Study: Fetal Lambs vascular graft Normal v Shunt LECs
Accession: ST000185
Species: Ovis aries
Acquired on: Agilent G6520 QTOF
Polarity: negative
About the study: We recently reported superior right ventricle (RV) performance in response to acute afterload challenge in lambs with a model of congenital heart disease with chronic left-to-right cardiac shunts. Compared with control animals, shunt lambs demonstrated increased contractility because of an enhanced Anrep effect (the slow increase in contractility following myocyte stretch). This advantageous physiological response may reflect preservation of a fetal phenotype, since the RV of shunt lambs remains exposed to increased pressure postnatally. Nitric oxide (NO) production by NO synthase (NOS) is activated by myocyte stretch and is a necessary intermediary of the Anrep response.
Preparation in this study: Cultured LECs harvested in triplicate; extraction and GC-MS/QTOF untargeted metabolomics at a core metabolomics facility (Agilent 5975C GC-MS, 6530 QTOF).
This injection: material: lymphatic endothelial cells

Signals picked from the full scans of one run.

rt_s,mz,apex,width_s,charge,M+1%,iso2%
785,568.954,9.9e3,44,-,-,-
786,313.185,2.3e4,27,-,-,-
786,185.091,1.3e4,43,-,-,-
786,357.026,1.2e4,36,-,-,-
786,502.981,9.3e3,42,1,13,-
787,674.919,6.6e3,38,-,-,-
788,146.101,1.2e4,37,1,9,-
789,608.946,7.5e3,47,1,16,-
793,758.753,6.4e3,61,1,15,-
801,286.973,1.1e4,69,-,-,-
801,310.934,7.8e3,77,-,-,-
804,352.944,9.5e3,66,-,-,-
806,204.970,1.1e4,79,-,-,-
808,718.759,1.5e4,68,-,-,-
809,376.906,6.8e3,76,-,-,-
811,176.983,6.4e3,99,-,-,-
812,930.688,2.2e4,54,1,13,-
812,270.942,1.3e4,75,-,-,-
812,1036.652,9.7e3,45,1,16,-
813,824.724,3.1e4,59,-,-,-
814,970.681,7.4e3,54,-,-,-
814,665.778,7.1e3,35,-,-,-
815,612.795,2.8e4,65,-,-,-
815,367.881,8.1e3,50,-,-,-
819,506.831,2.1e4,74,1,8,-
819,347.885,1.3e4,56,-,-,-
822,546.823,9.6e3,85,-,-,-
824,400.867,6.0e4,71,-,-,-
829,440.859,1.9e4,75,-,-,-
830,294.903,5.0e4,80,-,-,-
837,188.939,7.6e4,103,-,-,-
840,334.895,3.2e4,75,-,-,-
840,228.931,2.2e4,85,-,-,-
845,375.030,1.1e4,47,1,26,-
861,122.967,1.8e4,93,-,-,-
880,140.011,9.3e3,11,-,-,-
882,260.998,8.3e3,14,-,-,-
891,416.840,8.9e3,69,-,-,-
891,306.076,8.5e3,20,1,20,-
896,350.869,7.0e3,70,-,-,-
898,310.877,1.3e4,75,-,-,-
902,526.164,2.3e4,11,1,31,11
906,295.042,7.0e3,14,1,18,18
909,375.030,2.9e4,16,1,22,9
909,391.004,2.2e4,18,1,25,-
910,353.049,2.4e5,17,1,20,7
916,880.022,6.3e3,369,-,-,-
918,329.089,9.3e3,12,1,19,-
919,307.112,1.3e5,10,1,18,7
919,229.135,3.1e4,11,1,17,-
919,373.083,2.1e4,11,1,19,-
919,351.072,7.0e3,7,-,-,-
920,389.057,8.6e3,11,1,17,-
920,351.012,7.9e3,10,1,14,-
921,329.030,1.2e4,10,1,14,-
925,204.913,2.4e4,65,-,-,-
925,161.045,1.3e4,11,1,9,-
926,138.941,7.1e3,62,-,-,-
927,326.851,8.2e3,51,-,-,-
932,147.030,6.3e3,12,1,9,-
934,117.019,3.6e4,12,1,6,-
935,139.001,1.8e4,12,1,7,-
935,154.981,6.4e3,7,-,-,-
936,133.014,3.8e4,11,1,6,2
937,115.004,1.1e4,11,1,7,-
938,220.888,1.0e4,45,-,-,-
942,606.072,2.7e4,10,1,25,6
942,628.054,1.4e4,9,1,24,7
942,644.028,7.3e3,9,1,20,15
944,705.991,7.7e3,377,-,-,-
946,224.906,7.7e3,22,-,-,-
948,240.880,1.0e4,30,-,-,-
951,260.873,1.5e4,28,-,-,-
951,418.780,7.0e3,29,-,-,-
952,121.029,1.9e4,14,1,9,-
952,165.019,1.3e4,15,1,11,-
954,216.981,2.2e4,10,1,8,7
954,137.024,7.1e3,9,1,17,-
955,118.942,4.7e4,44,-,-,-
957,276.847,1.7e4,43,-,-,-
960,434.752,6.5e3,39,1,11,-
965,374.813,9.4e3,40,-,-,-
972,510.736,6.1e3,35,-,-,-
975,336.858,8.8e3,38,-,-,-
978,982.020,1.6e4,368,-,-,-
978,221.021,6.1e3,64,-,-,-
981,292.821,1.0e4,42,-,-,-
983,216.910,7.8e4,34,-,-,-
984,980.018,3.8e5,368,1,21,-
984,352.832,1.3e4,27,1,4,27
986,174.934,1.0e4,58,-,-,-
987,390.738,7.9e3,27,-,-,-
990,510.652,6.0e3,27,-,-,-
991,292.796,9.8e3,27,-,-,-
991,218.900,8.5e3,27,-,-,-
993,980.791,8.0e4,27,-,-,-
994,965.776,3.8e4,27,-,-,-
994,805.812,2.9e4,27,-,-,-
995,265.024,1.0e4,18,-,-,-
997,966.776,1.2e4,27,-,-,-
999,119.047,1.7e4,27,1,9,-
999,982.767,1.0e4,27,-,-,-
1001,955.750,6.9e3,27,-,-,-
1002,96.975,1.5e4,27,-,-,-
1002,744.472,6.0e3,27,1,9,-
1003,624.559,1.2e4,27,-,-,-
1004,488.676,1.9e4,27,-,-,-
1004,352.791,1.5e4,27,1,6,-
1004,194.926,1.1e4,43,-,-,-
1006,368.761,1.1e4,27,-,-,-
1006,490.673,6.9e3,27,-,-,-
1007,705.848,6.7e3,27,-,-,-
1007,626.556,6.0e3,27,-,-,-
1008,979.789,3.7e5,27,-,-,-
1008,232.872,5.8e4,27,-,-,-
1008,134.925,4.1e4,27,-,-,-
1009,504.646,1.1e4,27,-,-,-
1010,234.869,1.1e4,27,-,-,-
1015,346.055,1.6e4,5,-,-,-
1016,121.029,9.3e4,7,1,9,-
1016,165.019,6.2e4,7,1,9,2
1016,77.040,6.5e3,7,-,-,-
1019,232.901,3.4e4,45,-,-,-
1020,96.969,1.3e4,45,-,-,-
1021,488.791,1.1e4,46,-,-,-
1021,624.723,6.7e3,42,-,-,-
1022,352.859,1.9e4,43,-,-,-
1022,330.878,1.8e4,46,-,-,-
1022,586.767,1.1e4,45,-,-,-
1022,466.809,9.6e3,45,-,-,-
1022,608.749,7.8e3,42,-,-,-
1023,176.936,1.9e4,46,-,-,-
1023,198.917,1.7e4,48,-,-,-
1023,314.903,1.5e4,46,-,-,-
1023,450.836,1.4e4,46,-,-,-
1023,78.959,9.0e3,73,-,-,-
1023,548.811,7.2e3,46,-,-,-
1023,236.884,6.5e3,17,-,-,-
1024,216.927,4.0e4,46,-,-,-
1024,194.946,2.4e4,46,-,-,-
1024,472.818,9.4e3,44,-,-,-
1025,570.793,7.3e3,46,-,-,-
1026,336.885,9.9e3,44,-,-,-
1028,174.946,1.5e4,51,-,-,-
1051,214.892,7.8e3,46,-,-,-
1052,564.785,6.1e3,45,-,-,-
1054,236.888,7.1e3,36,-,-,-
1062,165.019,2.6e4,11,1,11,-
1063,121.029,3.8e4,11,1,10,-
1072,220.891,8.8e3,71,-,-,-
1082,204.913,9.7e3,134,-,-,-
1090,197.039,3.2e4,12,-,-,-
1090,111.009,8.3e3,11,1,9,-
1091,191.019,9.4e4,12,1,7,-
1102,452.093,6.4e3,12,1,27,15
1148,441.040,6.7e3,11,-,-,-
1149,426.021,1.8e4,11,1,16,4
1254,505.987,1.6e4,14,1,16,6
1270,221.023,8.8e3,219,-,-,-
1272,172.957,8.9e3,133,1,15,-
1275,154.946,7.1e3,130,-,-,-
1279,980.017,7.3e5,267,-,-,-
1287,174.948,7.4e3,113,-,-,-
1291,121.029,1.3e4,311,-,-,-
1296,165.019,9.2e3,314,-,-,-
1407,805.984,3.7e4,757,1,17,-
1437,982.018,2.1e4,548,-,-,-
1457,981.019,1.1e5,757,-,-,-
1467,880.021,8.4e3,548,-,-,-
1494,980.017,5.0e5,760,-,-,-
1519,705.990,8.9e3,757,-,-,-
1574,232.924,1.0e4,191,-,-,-
1601,172.957,3.0e4,272,-,-,-
1602,154.947,2.7e4,268,-,-,-
1602,136.936,7.5e3,221,-,-,-
1619,265.148,1.3e4,23,1,17,-
1621,248.973,2.7e4,22,-,-,-
1648,175.043,1.5e4,475,-,-,-
1699,221.024,9.9e3,757,-,-,-
1713,207.068,7.6e3,461,-,-,-
1790,249.014,6.8e3,187,1,9,-
1825,249.011,6.6e3,4,-,-,-
1830,249.013,6.7e3,7,-,-,-
1848,249.011,6.5e3,9,-,-,-
1922,249.016,6.4e3,7,-,-,-
1957,249.011,7.1e3,21,-,-,-
1982,249.010,6.6e3,8,-,-,-
2001,283.264,6.6e3,431,-,-,-
2027,188.939,7.6e3,301,-,-,-
2028,249.011,7.1e3,30,-,-,-
2031,119.036,2.5e4,444,-,-,-
2034,996.010,6.0e3,372,-,-,-
2040,240.969,8.3e3,440,-,-,-
2041,248.972,1.6e4,98,1,7,-
2044,255.233,1.1e4,435,-,-,-
2045,966.000,6.7e4,209,1,48,9
2045,982.993,2.9e4,381,-,-,-
2045,955.971,2.4e4,347,1,22,34
2045,281.248,1.0e4,412,-,-,-
